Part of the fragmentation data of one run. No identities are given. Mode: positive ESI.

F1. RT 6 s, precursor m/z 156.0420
ion at 156.042, 100.0
ion at 72.937, 39.7
ion at 113.964, 38.0
ion at 74.097, 20.4
ion at 131.974, 10.2
ion at 115.964, 9.9
ion at 114.966, 9.8
ion at 90.948, 5.6
ion at 130.063, 5.4
ion at 75.972, 4.9

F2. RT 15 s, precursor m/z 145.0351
ion at 122.019, 100.0
ion at 121.966, 17.6
ion at 84.960, 10.6
ion at 97.008, 9.7
ion at 62.930, 2.0

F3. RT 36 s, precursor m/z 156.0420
ion at 156.042, 100.0
ion at 72.937, 29.9
ion at 113.964, 28.4
ion at 74.097, 18.0
ion at 131.974, 9.3
ion at 114.966, 7.4
ion at 130.063, 7.0
ion at 102.948, 5.4
ion at 115.964, 5.2
ion at 98.950, 5.1

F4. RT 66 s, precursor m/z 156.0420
ion at 156.042, 100.0
ion at 113.964, 31.1
ion at 72.937, 23.5
ion at 74.097, 9.7
ion at 131.974, 7.7
ion at 130.063, 7.4
ion at 115.964, 7.1
ion at 132.977, 6.7
ion at 90.948, 6.5
ion at 114.967, 6.2

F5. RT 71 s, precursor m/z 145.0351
ion at 122.019, 100.0
ion at 121.966, 17.1
ion at 84.960, 16.7
ion at 97.008, 5.4
ion at 111.060, 2.3
ion at 86.028, 2.2
ion at 111.949, 2.1

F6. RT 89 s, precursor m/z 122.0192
ion at 122.019, 100.0
ion at 97.008, 23.5
ion at 116.966, 8.7
ion at 72.937, 6.4
ion at 62.929, 5.4
ion at 78.997, 2.6
ion at 90.948, 2.2
ion at 99.003, 2.1
ion at 104.009, 2.0
ion at 80.945, 1.9

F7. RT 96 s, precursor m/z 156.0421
ion at 156.042, 100.0
ion at 72.937, 25.0
ion at 113.963, 19.3
ion at 74.097, 8.9
ion at 130.063, 6.9
ion at 115.964, 6.8
ion at 131.975, 5.9
ion at 114.965, 5.5
ion at 149.077, 4.4
ion at 93.036, 4.3

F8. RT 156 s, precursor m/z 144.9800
ion at 121.966, 100.0
ion at 62.929, 17.4
ion at 103.956, 13.4
ion at 144.982, 3.0

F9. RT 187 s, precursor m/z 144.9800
ion at 121.966, 100.0
ion at 62.929, 18.6
ion at 103.956, 10.6
ion at 144.982, 5.4

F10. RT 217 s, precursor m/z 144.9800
ion at 121.966, 100.0
ion at 62.929, 16.6
ion at 103.956, 13.6
ion at 120.965, 6.2
ion at 144.982, 2.4

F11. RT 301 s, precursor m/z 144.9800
ion at 121.966, 100.0
ion at 62.929, 25.8
ion at 103.956, 20.1
ion at 120.965, 5.5

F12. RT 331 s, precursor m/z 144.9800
ion at 121.966, 100.0
ion at 62.929, 20.1
ion at 103.955, 12.1
ion at 144.982, 4.2

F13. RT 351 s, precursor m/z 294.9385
ion at 90.977, 100.0
ion at 158.964, 38.1
ion at 254.140, 25.4
ion at 172.087, 20.1
ion at 213.114, 15.0
ion at 231.124, 3.4
ion at 226.950, 3.0
ion at 107.060, 2.8
ion at 148.087, 2.7

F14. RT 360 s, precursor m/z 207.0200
ion at 115.964, 100.0
ion at 133.975, 29.8
ion at 184.002, 11.1
ion at 165.113, 10.6
ion at 165.991, 7.3
ion at 124.087, 4.9
ion at 116.972, 4.8
ion at 148.087, 4.6
ion at 83.061, 3.3
ion at 156.990, 3.1

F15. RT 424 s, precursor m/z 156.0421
ion at 156.042, 100.0
ion at 113.964, 69.6
ion at 72.937, 58.8
ion at 131.975, 37.8
ion at 114.965, 24.7
ion at 115.964, 23.9
ion at 90.948, 22.6
ion at 102.948, 12.2
ion at 74.097, 10.5
ion at 142.967, 9.3

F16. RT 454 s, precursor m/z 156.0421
ion at 156.042, 100.0
ion at 113.964, 40.6
ion at 72.937, 33.0
ion at 74.097, 18.5
ion at 131.974, 10.1
ion at 90.948, 9.2
ion at 114.966, 6.7
ion at 115.964, 6.2
ion at 139.984, 4.2
ion at 73.938, 3.6

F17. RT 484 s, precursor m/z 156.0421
ion at 156.042, 100.0
ion at 113.964, 27.8
ion at 74.097, 27.4
ion at 72.937, 25.5
ion at 130.063, 8.6
ion at 90.948, 8.1
ion at 115.964, 7.6
ion at 131.974, 7.4
ion at 108.134, 4.8
ion at 114.965, 3.9

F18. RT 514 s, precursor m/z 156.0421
ion at 156.042, 100.0
ion at 72.937, 29.0
ion at 113.964, 27.5
ion at 74.097, 18.3
ion at 90.948, 8.1
ion at 131.974, 7.6
ion at 115.964, 5.6
ion at 73.938, 5.4
ion at 130.063, 4.0
ion at 74.072, 3.8

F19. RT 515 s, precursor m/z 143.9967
ion at 84.960, 100.0
ion at 122.019, 46.7
ion at 102.970, 23.6
ion at 120.023, 12.6
ion at 97.008, 9.2
ion at 120.981, 5.2
ion at 121.966, 4.3
ion at 88.052, 2.6
ion at 71.952, 2.0

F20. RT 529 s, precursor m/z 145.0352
ion at 122.019, 100.0
ion at 121.966, 17.9
ion at 84.960, 12.5
ion at 97.008, 11.3
ion at 104.008, 3.1
ion at 103.955, 2.4

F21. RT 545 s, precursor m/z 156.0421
ion at 156.042, 100.0
ion at 72.937, 29.8
ion at 113.964, 26.7
ion at 131.975, 18.8
ion at 74.097, 18.3
ion at 130.063, 10.8
ion at 114.967, 7.4
ion at 90.948, 6.8
ion at 132.976, 5.2
ion at 114.949, 4.9

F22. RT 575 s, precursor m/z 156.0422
ion at 156.042, 100.0
ion at 113.964, 21.9
ion at 72.938, 17.5
ion at 74.097, 16.9
ion at 115.964, 6.7
ion at 131.975, 6.0
ion at 114.966, 3.5
ion at 68.042, 3.5

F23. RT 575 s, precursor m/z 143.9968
ion at 84.960, 100.0
ion at 122.019, 46.8
ion at 102.970, 20.3
ion at 120.024, 16.5
ion at 120.980, 5.2
ion at 121.966, 5.2
ion at 97.008, 4.3
ion at 56.965, 2.9
ion at 111.110, 2.2

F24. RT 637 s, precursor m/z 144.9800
ion at 121.966, 100.0
ion at 62.929, 19.0
ion at 103.956, 14.5
ion at 144.982, 3.6

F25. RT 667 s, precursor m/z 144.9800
ion at 121.966, 100.0
ion at 62.930, 22.5
ion at 103.955, 13.0
ion at 144.982, 2.1

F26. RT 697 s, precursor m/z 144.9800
ion at 121.966, 100.0
ion at 62.929, 18.1
ion at 103.956, 16.9
ion at 120.965, 4.0
ion at 144.981, 3.2
ion at 119.855, 2.7

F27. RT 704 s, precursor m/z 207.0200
ion at 115.964, 100.0
ion at 133.975, 27.0
ion at 184.001, 10.5
ion at 165.991, 5.3
ion at 85.978, 5.0
ion at 91.911, 4.9
ion at 199.821, 4.8
ion at 164.099, 4.6
ion at 95.960, 4.5

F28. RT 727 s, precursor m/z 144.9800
ion at 121.966, 100.0
ion at 62.929, 20.0
ion at 103.956, 15.4
ion at 120.965, 9.0
ion at 100.967, 2.2
ion at 100.905, 2.1

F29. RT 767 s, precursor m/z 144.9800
ion at 121.966, 100.0
ion at 62.930, 18.8
ion at 103.956, 13.8
ion at 120.965, 9.5

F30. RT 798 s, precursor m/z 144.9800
ion at 121.966, 100.0
ion at 62.929, 19.8
ion at 103.956, 13.9
ion at 144.982, 3.1
ion at 120.965, 2.5

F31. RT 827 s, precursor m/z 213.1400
ion at 213.142, 100.0
ion at 149.941, 60.4
ion at 145.043, 44.5
ion at 131.930, 29.2
ion at 129.048, 27.4
ion at 172.087, 27.1
ion at 195.131, 15.5
ion at 179.101, 6.1
ion at 131.027, 5.0
ion at 197.111, 4.7

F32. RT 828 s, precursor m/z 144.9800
ion at 121.966, 100.0
ion at 103.956, 26.0
ion at 62.929, 21.1
ion at 144.982, 2.6

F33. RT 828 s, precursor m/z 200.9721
ion at 178.004, 100.0
ion at 64.978, 17.4
ion at 150.975, 6.9
ion at 184.046, 6.3
ion at 120.153, 3.4
ion at 137.119, 2.8

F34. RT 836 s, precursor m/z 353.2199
ion at 230.140, 100.0
ion at 124.087, 12.8
ion at 148.087, 10.7
ion at 92.058, 8.0
ion at 299.093, 6.8
ion at 80.106, 6.2
ion at 56.951, 5.5

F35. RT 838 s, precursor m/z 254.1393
ion at 254.140, 100.0
ion at 231.900, 29.4
ion at 213.113, 11.0
ion at 80.948, 10.2
ion at 220.883, 9.3
ion at 208.882, 6.4
ion at 58.901, 6.4
ion at 135.970, 6.3
ion at 112.922, 5.9
ion at 107.997, 5.9

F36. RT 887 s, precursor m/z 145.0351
ion at 122.019, 100.0
ion at 121.966, 23.3
ion at 97.008, 10.9
ion at 84.960, 9.1
ion at 62.929, 4.7
ion at 103.956, 2.1

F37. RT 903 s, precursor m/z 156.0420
ion at 156.042, 100.0
ion at 113.964, 48.2
ion at 72.937, 44.6
ion at 74.097, 26.7
ion at 115.964, 26.5
ion at 114.966, 22.7
ion at 130.063, 19.3
ion at 131.974, 12.2
ion at 90.948, 9.0
ion at 142.968, 6.7

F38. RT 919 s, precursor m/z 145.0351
ion at 122.019, 100.0
ion at 121.966, 15.9
ion at 84.960, 14.4
ion at 97.008, 4.2
ion at 126.956, 2.7
ion at 78.997, 2.1

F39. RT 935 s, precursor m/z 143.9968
ion at 84.960, 100.0
ion at 122.019, 40.0
ion at 102.970, 19.7
ion at 120.023, 14.0
ion at 121.966, 10.1
ion at 120.981, 4.9
ion at 97.007, 4.2
ion at 112.939, 2.1
ion at 79.947, 2.0

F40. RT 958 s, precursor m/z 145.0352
ion at 122.019, 100.0
ion at 84.960, 17.6
ion at 121.966, 12.1
ion at 97.008, 7.8

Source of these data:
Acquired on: Q Exactive
Study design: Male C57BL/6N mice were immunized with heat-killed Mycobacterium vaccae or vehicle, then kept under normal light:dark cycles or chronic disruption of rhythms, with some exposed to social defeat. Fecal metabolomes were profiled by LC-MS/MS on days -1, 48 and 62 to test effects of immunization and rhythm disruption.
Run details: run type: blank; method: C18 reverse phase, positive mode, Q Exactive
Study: ONR Primary - Stool
Keywords: GNPS, stool, sleep, metabolomics
